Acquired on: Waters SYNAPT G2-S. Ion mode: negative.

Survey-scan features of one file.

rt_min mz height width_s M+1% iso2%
0.08 536.879 2.6e2 2 - -
0.09 407.848 2.0e2 2 - -
0.09 542.847 1.2e2 1 - -
0.09 178.934 1.9e2 2 - -
0.09 456.862 1.8e2 2 - -
0.09 186.939 3.7e2 5 - -
0.09 578.866 2.2e2 2 - -
0.09 408.822 1.7e2 1 - -
0.09 226.911 1.7e2 2 - -
0.10 208.961 2.0e2 1 - -
0.10 458.891 1.6e2 2 - -
0.10 339.865 3.4e2 4 - -
0.10 167.918 2.7e2 6 - -
0.10 656.877 2.7e2 4 - -
0.10 291.879 2.5e2 2 - -
0.10 342.871 2.0e2 1 - -
0.10 406.866 1.7e2 2 - -
0.10 468.893 1.6e2 2 - -
0.10 397.858 2.7e2 3 - -
0.10 170.944 1.6e2 2 - -
0.10 292.926 1.5e2 3 - -
0.10 201.037 1.3e2 2 - -
0.10 600.860 1.1e2 1 - -
0.11 244.887 2.2e2 2 - -
0.11 508.873 1.9e2 4 - -
0.11 498.820 1.3e2 2 - -
0.11 436.877 2.5e2 2 - -
0.11 176.961 2.4e2 1 - -
0.11 624.862 2.0e2 4 - -
0.11 314.906 2.0e2 1 - -
0.11 256.952 1.6e2 2 - -
0.11 526.870 1.1e2 2 - -
0.11 145.931 4.0e2 1 - -
0.11 494.908 3.2e2 3 - -
0.11 324.862 1.9e2 1 - -
0.11 148.919 1.1e2 4 - -
0.11 666.836 1.1e2 1 - -
0.12 392.848 2.2e2 7 - -
0.12 360.912 2.2e2 3 - -
0.12 164.896 1.9e2 6 - -
